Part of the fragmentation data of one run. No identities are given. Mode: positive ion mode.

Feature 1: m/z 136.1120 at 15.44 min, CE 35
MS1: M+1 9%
[121.089, 0.015]
[136.112, 1.000]

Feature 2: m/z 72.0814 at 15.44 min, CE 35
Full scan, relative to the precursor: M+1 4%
[55.055, 0.138]
[57.058, 0.047]
[72.081, 1.000]

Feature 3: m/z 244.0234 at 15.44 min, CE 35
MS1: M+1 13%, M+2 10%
[82.014, 0.046]
[100.025, 0.269]
[118.035, 0.224]
[179.981, 0.370]
[197.992, 1.000]
[202.997, 0.128]
[215.956, 0.156]
[217.158, 0.145]
[221.008, 0.197]
[233.967, 0.200]
[238.934, 0.128]
[238.972, 0.123]
[244.024, 0.052]

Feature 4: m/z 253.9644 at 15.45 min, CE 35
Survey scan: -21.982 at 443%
[154.010, 0.042]
[177.026, 0.062]
[197.843, 0.047]
[212.938, 0.901]
[230.949, 1.000]
[248.947, 0.400]
[248.960, 0.053]
[253.965, 0.133]

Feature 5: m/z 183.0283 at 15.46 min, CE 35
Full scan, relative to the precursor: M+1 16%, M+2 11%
[110.072, 0.085]
[136.996, 0.815]
[154.010, 0.060]
[155.007, 1.000]
[160.012, 0.309]
[166.134, 0.050]
[178.023, 0.491]

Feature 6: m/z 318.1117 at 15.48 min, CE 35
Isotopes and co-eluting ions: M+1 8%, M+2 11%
[201.007, 0.071]
[219.017, 0.092]
[230.033, 0.112]
[248.044, 0.459]
[254.033, 0.233]
[268.049, 0.122]
[270.064, 0.203]
[272.044, 0.163]
[272.080, 0.169]
[286.059, 0.078]
[288.075, 0.189]
[289.924, 0.095]
[290.090, 0.775]
[294.928, 0.083]
[295.096, 0.753]
[312.904, 0.065]
[313.086, 0.051]
[313.106, 1.000]
[318.112, 0.149]

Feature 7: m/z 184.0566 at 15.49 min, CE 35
[60.958, 0.054]
[86.097, 0.088]
[98.097, 0.071]
[100.025, 0.056]
[117.051, 0.340]
[118.035, 0.161]
[119.988, 0.180]
[125.000, 0.077]
[135.061, 0.271]
[136.045, 0.205]
[136.996, 0.325]
[137.997, 1.000]
[143.030, 0.128]
[154.010, 0.057]
[155.007, 0.365]
[156.008, 0.885]
[161.013, 0.298]
[161.041, 0.404]
[161.059, 0.090]
[178.023, 0.079]
[179.024, 0.432]
[179.051, 0.134]

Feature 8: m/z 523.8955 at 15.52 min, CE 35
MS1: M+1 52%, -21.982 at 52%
[214.836, 0.533]
[218.267, 0.611]
[239.026, 0.446]
[272.961, 1.000]
[298.941, 0.500]
[409.787, 0.503]
[448.280, 0.629]

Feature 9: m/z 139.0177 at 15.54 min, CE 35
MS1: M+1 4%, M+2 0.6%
[50.040, 0.080]
[56.966, 1.000]
[63.012, 0.081]
[65.943, 0.083]
[78.894, 0.085]
[84.083, 0.081]
[97.992, 0.210]
[116.002, 0.138]
[130.125, 0.089]
[134.012, 0.147]

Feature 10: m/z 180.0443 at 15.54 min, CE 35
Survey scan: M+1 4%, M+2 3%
[56.966, 0.523]
[97.992, 0.212]
[116.002, 0.553]
[134.012, 1.000]
[134.999, 0.114]
[139.018, 0.061]
[152.023, 0.244]
[153.009, 0.156]
[156.981, 0.076]
[157.028, 0.125]
[158.015, 0.054]
[174.992, 0.109]
[176.025, 0.068]

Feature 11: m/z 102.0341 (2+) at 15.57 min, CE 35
[56.966, 0.428]
[58.066, 0.087]
[59.061, 0.044]
[60.958, 1.000]
[67.511, 0.170]
[70.013, 0.051]
[74.061, 0.144]
[74.097, 0.254]
[76.516, 0.101]
[79.018, 0.460]
[88.024, 0.331]
[88.525, 0.052]
[90.526, 0.066]
[97.008, 0.150]
[99.532, 0.052]
[120.024, 0.053]
[204.244, 0.041]

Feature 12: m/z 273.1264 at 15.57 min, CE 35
[54.010, 0.112]
[125.084, 0.107]
[146.141, 0.121]
[192.025, 0.141]
[208.968, 0.244]
[216.049, 1.000]
[226.129, 0.137]
[226.942, 0.126]
[254.115, 0.126]

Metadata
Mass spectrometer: Q Exactive
Preparation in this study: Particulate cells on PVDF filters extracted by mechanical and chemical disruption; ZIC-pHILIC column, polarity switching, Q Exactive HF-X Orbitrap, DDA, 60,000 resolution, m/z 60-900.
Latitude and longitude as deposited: 48.15 N, 123.01 W
Time: 0 hours
Setting: Puget Sound seawater, 8 m depth, summer
Treatment: unamended control (no labelled homarine)
Method: HILIC positive mode DDA
Material: marine particulate matter on filter
Study: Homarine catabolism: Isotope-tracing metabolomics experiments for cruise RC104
